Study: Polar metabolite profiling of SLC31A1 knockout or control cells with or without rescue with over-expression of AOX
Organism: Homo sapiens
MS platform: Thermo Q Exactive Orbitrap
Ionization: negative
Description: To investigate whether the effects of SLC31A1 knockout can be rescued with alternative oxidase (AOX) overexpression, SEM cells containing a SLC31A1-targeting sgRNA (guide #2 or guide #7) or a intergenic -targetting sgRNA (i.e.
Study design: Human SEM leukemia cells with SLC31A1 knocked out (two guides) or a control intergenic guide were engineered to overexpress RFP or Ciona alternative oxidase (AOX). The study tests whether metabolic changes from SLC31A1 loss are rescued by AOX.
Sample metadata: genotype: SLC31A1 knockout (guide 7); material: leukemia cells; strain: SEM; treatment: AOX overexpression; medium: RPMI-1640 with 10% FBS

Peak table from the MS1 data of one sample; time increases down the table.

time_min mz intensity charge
6.61 395.995 5.0e5 -
6.61 87.997 5.0e5 -
6.61 277.009 3.0e5 -
6.61 248.974 2.3e5 -
6.63 394.745 5.1e5 -
6.63 121.030 8.9e5 -
6.63 243.990 2.4e5 -
6.63 134.007 1.7e5 -
6.66 813.927 5.1e5 -
6.66 246.023 4.9e5 -
6.66 123.009 2.6e5 -
6.68 395.036 7.2e5 -
6.68 154.985 4.9e5 -
6.68 372.957 1.2e5 -
6.71 245.015 1.0e6 -
6.71 88.107 2.0e5 -
6.73 143.108 3.0e5 -
6.73 200.998 2.6e5 -
6.73 167.988 2.3e5 -
6.75 307.023 1.6e5 -
6.76 217.021 4.6e5 -
6.76 152.985 3.4e5 -
6.76 73.029 1.1e5 -
6.77 276.017 6.7e5 -
6.77 270.042 1.0e5 -
6.78 201.026 4.3e5 -
6.78 395.183 3.7e5 -
6.78 814.922 2.8e5 -
6.78 108.003 2.4e5 -
6.78 258.062 2.4e5 -
6.78 382.966 1.8e5 -
6.78 230.982 1.6e5 -
6.78 154.051 1.2e5 -
6.78 171.103 1.1e5 -
6.78 96.009 1.0e5 -
6.80 394.882 2.9e5 -
6.80 760.970 4.9e5 -
6.80 365.036 4.2e5 -
6.80 234.034 1.8e5 -
6.80 229.016 1.8e5 -
6.80 141.019 1.5e5 -
6.80 146.025 1.5e5 -
6.80 125.007 1.5e5 -
6.80 335.044 1.3e5 -
6.80 337.042 1.3e5 -
6.80 165.020 1.2e5 -
6.82 287.041 5.3e5 -
6.82 669.049 2.3e5 1
6.82 537.009 1.1e5 -
6.83 333.047 1.0e6 1
6.83 163.061 7.5e5 -
6.83 247.063 7.4e5 -
6.83 116.035 5.2e5 -
6.83 291.053 4.5e5 -
6.83 247.027 4.1e5 -
6.83 256.047 2.9e5 -
6.83 217.053 2.2e5 -
6.83 133.014 2.1e5 -
6.83 157.087 1.8e5 -
6.83 191.039 1.7e5 -
6.83 313.057 1.6e5 -
6.83 171.078 1.6e5 -
6.83 288.918 1.5e5 -
6.83 452.042 1.5e5 -
6.83 315.072 1.5e5 -
6.83 301.057 1.4e5 -
6.83 290.057 1.3e5 -
6.83 226.019 1.0e5 -
6.83 399.961 9.0e4 -
6.83 288.975 8.4e4 -
6.85 439.046 1.9e5 -
6.85 291.036 1.9e5 -
6.85 593.959 1.9e5 -
6.85 336.066 1.5e5 -
6.85 303.072 1.3e5 -
6.85 556.983 1.1e5 -
6.85 203.037 1.1e6 -
6.85 165.997 7.0e5 -
6.85 174.013 5.3e5 -
6.85 286.920 2.8e5 -
6.85 237.062 2.6e5 -
6.85 274.057 2.5e5 -
6.85 150.067 2.3e5 -
6.85 594.979 2.2e5 -
6.85 154.070 1.9e5 -
6.85 133.041 1.7e5 -
6.85 122.007 1.5e5 -
6.85 153.947 1.0e5 -
6.85 334.992 7.7e4 -
6.87 304.068 2.3e5 1
6.87 362.043 1.3e5 -
6.88 142.015 1.5e6 -
6.88 112.988 8.0e5 -
6.88 207.051 6.0e5 -
6.88 120.038 5.4e5 -
6.88 587.996 4.9e5 -
6.88 189.041 3.7e5 -
6.88 76.012 3.7e5 -
6.88 377.073 3.4e5 -
6.88 364.968 2.8e5 -
6.88 202.041 2.7e5 -
6.88 126.905 2.3e5 -
6.88 320.052 2.0e5 -
6.88 229.083 1.8e5 -
6.88 280.104 1.7e5 -
6.88 174.030 1.7e5 -
6.88 394.749 1.6e5 -
6.88 353.037 1.5e5 -
6.88 220.083 1.2e5 -
6.88 246.062 1.1e5 -
6.88 199.073 1.0e5 -
6.88 241.217 8.0e4 -
6.88 364.042 7.4e4 -
6.90 588.992 2.2e5 -
6.90 555.023 2.1e5 -
6.90 151.052 7.7e5 -
6.90 173.029 6.7e5 -
6.90 275.022 6.1e5 -
6.90 135.057 5.6e5 -
6.90 71.014 4.1e5 -
6.90 124.004 3.3e5 -
6.90 90.028 3.3e5 -
6.90 409.044 2.3e5 -
6.90 166.071 2.1e5 -
6.90 361.023 1.9e5 -
6.90 294.994 1.8e5 -
6.90 274.025 1.7e5 -
6.90 378.989 1.6e5 -
6.90 405.069 1.6e5 -
6.90 322.997 1.4e5 -
6.90 782.950 1.4e5 -
6.90 557.021 1.4e5 -
6.90 433.062 1.4e5 -
6.90 291.072 1.3e5 -
6.90 306.055 1.3e5 -
6.90 121.041 1.3e5 -
6.90 390.049 1.2e5 -
6.90 368.983 1.1e5 -
6.90 130.040 1.1e5 -
6.90 315.018 9.6e4 -
6.90 475.055 8.9e4 -
6.90 285.025 8.0e4 -
6.90 91.249 7.9e4 -
6.90 389.054 7.3e4 -
6.92 319.049 1.1e6 -
6.92 390.037 7.6e5 -
6.92 363.039 4.7e5 -
6.92 365.031 2.0e5 -
6.92 406.994 7.3e4 -
6.93 146.046 1.2e6 -
6.93 161.009 1.1e6 -
6.93 122.086 9.7e5 -
6.93 123.056 4.2e5 -
6.93 109.041 4.1e5 -
6.93 152.996 2.8e5 -
6.93 318.052 2.6e5 -
6.93 193.024 2.5e5 -
6.93 169.062 2.3e5 -
6.93 139.999 2.3e5 -
6.93 335.017 2.1e5 -
6.93 291.009 1.6e5 -
6.93 174.041 1.6e5 -
6.93 271.057 1.5e5 -
6.93 152.036 1.5e5 -
6.93 278.013 1.4e5 -
6.93 143.018 1.1e5 -
6.93 386.973 1.0e5 -
6.93 373.022 9.4e4 -
6.93 228.052 9.0e4 -
6.93 505.066 7.8e4 -
6.93 429.081 7.6e4 -
6.93 518.963 7.2e4 -
6.95 313.105 1.1e5 -
6.95 385.053 8.2e4 -
6.95 335.063 1.0e6 -
6.95 116.072 7.5e5 -
6.95 152.083 3.0e5 -
6.95 365.011 2.1e5 -
6.95 417.069 1.9e5 -
6.95 203.020 1.9e5 -
6.95 103.040 1.6e5 -
6.95 161.036 1.5e5 -
6.95 124.040 1.3e5 -
6.95 278.061 1.1e5 -
6.95 187.098 1.0e5 -
6.95 124.988 1.0e5 -
6.95 405.028 8.3e4 -
6.95 299.041 8.1e4 -
6.95 364.808 7.3e4 -
6.97 289.029 1.0e6 1
6.97 275.997 4.7e5 1
6.97 319.988 1.2e5 -
6.98 321.002 1.1e6 -
6.98 120.999 8.8e5 -
6.98 275.041 8.7e5 -
6.98 319.068 5.2e5 -
6.98 431.095 3.0e5 -
6.98 98.025 2.7e5 -
6.98 245.039 2.5e5 -
6.98 315.036 2.1e5 -
6.98 349.078 1.9e5 -
6.98 213.041 1.8e5 -
6.98 465.101 1.8e5 -
6.98 112.012 1.3e5 -
6.98 495.063 1.2e5 -
6.98 288.044 1.0e5 -
6.98 125.995 8.9e4 -
6.98 465.070 7.7e4 -
7.00 105.019 1.2e6 -
7.00 397.042 2.6e5 -
7.00 307.068 2.1e5 -
7.00 200.057 2.0e5 -
7.00 176.028 1.6e5 -
7.00 181.062 1.5e5 -
7.00 228.997 1.4e5 -
7.00 201.982 1.2e5 -
7.00 431.065 1.1e5 -
7.00 161.046 1.1e5 -
7.00 153.031 1.1e5 -
7.00 129.015 8.9e4 -
7.00 112.040 8.6e4 -
7.00 274.076 8.4e4 -
7.00 356.111 7.5e4 -
7.02 419.084 9.2e4 -
7.03 380.987 1.0e6 -
7.03 305.052 6.2e5 -
7.03 215.020 4.6e5 -
7.03 71.014 4.1e5 -
7.03 169.014 3.5e5 -
7.03 275.004 3.4e5 -
7.03 193.036 3.2e5 -
7.03 167.005 2.7e5 -
7.03 159.030 2.6e5 -
7.03 289.056 2.6e5 -
7.03 183.078 2.6e5 -
7.03 235.046 2.5e5 -
7.03 221.031 2.3e5 -
7.03 205.036 1.9e5 -
7.03 359.062 1.6e5 1
7.03 220.083 1.5e5 -
7.03 251.078 1.3e5 -
7.03 292.011 1.3e5 -
7.03 503.050 9.2e4 -
7.03 390.077 8.8e4 -
7.03 366.041 8.8e4 -
7.03 256.066 7.7e4 -
7.03 212.057 7.6e4 -
7.05 322.004 2.7e5 -
7.05 493.064 1.0e5 -
7.05 433.085 7.7e4 -
7.05 265.057 1.0e6 1
7.05 120.070 6.2e5 -
7.05 273.073 5.8e5 -
7.05 113.024 5.7e5 -
7.05 255.063 3.9e5 -
7.05 201.088 2.8e5 -
7.05 136.041 2.8e5 -
7.05 385.089 2.1e5 -
7.05 197.031 2.1e5 -
7.05 203.056 1.7e5 -
7.05 261.075 1.6e5 -
7.05 171.067 1.2e5 -
7.05 241.036 1.2e5 -
7.05 535.143 1.1e5 -
7.05 345.064 1.0e5 -
7.05 280.983 7.4e4 -
7.07 261.085 9.1e4 -
7.08 231.051 7.2e5 -
7.08 273.062 1.9e5 -
7.08 187.098 1.8e5 -
7.08 276.073 1.5e5 -
7.08 154.004 1.5e5 -
7.08 382.983 1.3e5 -
7.08 276.044 1.3e5 -
7.08 219.015 1.2e5 -
7.08 182.046 9.5e4 -
7.08 412.959 7.9e4 -
7.08 329.052 7.6e4 -
7.10 293.052 1.4e6 1
7.10 230.011 9.0e5 1
7.10 217.036 7.2e5 -
7.10 249.062 5.8e5 -
7.10 241.021 4.6e5 -
7.10 150.002 4.3e5 -
7.10 245.030 3.6e5 -
7.10 151.061 3.6e5 -
7.10 199.025 2.7e5 -
7.10 271.046 2.4e5 -
7.10 143.035 2.3e5 -
7.10 381.990 2.3e5 -
7.10 317.052 2.1e5 -
7.10 261.074 2.0e5 -
7.10 183.988 1.9e5 -
7.10 137.025 1.8e5 -
7.10 171.103 1.7e5 -
7.10 115.076 1.6e5 -
7.10 183.041 1.5e5 -
7.10 343.067 1.5e5 -
7.10 260.054 1.1e5 -
7.10 101.061 1.0e5 -
7.10 485.078 9.4e4 -
7.10 254.015 8.4e4 -
7.13 201.041 1.0e6 -
7.13 351.012 9.0e5 -
7.13 233.048 8.4e5 -
7.13 189.022 7.0e5 -
7.13 141.020 6.7e5 -
7.13 153.020 6.5e5 -
7.13 113.024 6.2e5 -
7.13 172.033 5.9e5 -
7.13 304.037 4.5e5 -
7.13 125.025 3.1e5 -
7.13 182.995 2.5e5 -
7.13 232.051 2.3e5 -
7.13 144.030 2.2e5 -
7.13 214.036 2.2e5 -
7.13 389.091 1.7e5 -
7.13 245.078 1.7e5 -
7.13 140.035 1.6e5 -
7.13 123.015 1.6e5 -
7.13 139.005 1.5e5 -
7.13 198.986 1.3e5 -
7.13 279.073 1.2e5 -
7.13 423.080 1.1e5 -
7.13 322.981 8.2e4 -
7.15 243.051 8.6e5 1
7.15 130.023 6.5e5 -
7.15 187.025 5.9e5 -
7.15 183.030 3.3e5 -
7.15 306.036 2.1e5 -
7.15 469.084 1.5e5 -
7.15 352.016 1.5e5 -
7.15 188.025 1.4e5 -
7.15 454.093 1.2e5 -
7.15 154.995 1.1e5 -
7.15 563.107 9.6e4 -
7.15 477.070 8.4e4 -
7.17 460.078 3.8e5 -
7.18 229.987 1.3e6 1
7.18 106.023 1.2e6 -
7.18 307.989 7.6e5 -
7.18 790.943 5.7e5 -
7.18 308.981 5.5e5 -
7.18 276.988 4.7e5 -
7.18 368.011 4.7e5 -
7.18 287.058 4.5e5 -
7.18 242.029 3.3e5 -
7.18 275.980 2.6e5 -
7.18 110.991 2.5e5 -
7.18 273.977 2.3e5 2
7.18 303.975 2.1e5 -
7.18 146.025 1.6e5 -
7.18 426.081 1.4e5 -
7.18 105.048 1.4e5 -
7.18 261.981 1.2e5 -
7.18 96.009 1.2e5 -
7.18 201.982 1.0e5 -
7.18 157.051 9.7e4 -
7.18 277.145 9.2e4 -
7.18 277.995 8.7e4 -
7.18 202.072 8.4e4 -
7.20 453.089 6.6e5 -
7.20 107.024 3.1e5 -
7.20 532.121 1.8e5 -
7.20 171.139 1.7e5 -
7.20 227.202 1.1e5 -
7.20 164.028 1.1e5 -
7.20 112.012 9.3e4 -
7.20 347.026 9.3e4 -
7.20 170.010 8.9e4 -
7.20 167.035 8.6e4 -
7.20 370.006 7.7e4 -
7.23 375.075 1.4e6 1
7.23 218.036 1.2e6 -
7.23 531.117 5.8e5 -
7.23 345.083 3.6e5 -
7.23 297.047 2.8e5 -
7.23 476.086 2.7e5 -
7.23 105.023 2.5e5 -
7.23 487.095 2.3e5 1
7.23 320.044 2.2e5 -
7.23 125.007 2.1e5 -
7.23 425.058 2.0e5 -
7.23 406.044 1.9e5 -
7.23 170.046 1.6e5 -
7.23 172.958 1.5e5 -
7.23 155.035 1.4e5 -
7.23 237.125 1.4e5 -
7.23 225.041 1.3e5 -
7.23 393.068 1.3e5 1
7.23 286.060 1.2e5 -
7.23 279.036 1.2e5 -
7.23 458.903 1.1e5 -
7.23 189.091 1.1e5 -
7.23 105.024 9.6e4 -
7.23 463.082 9.3e4 -
7.23 253.003 9.2e4 -
7.23 573.092 8.9e4 -
7.23 475.070 8.5e4 -
7.23 221.036 8.4e4 -
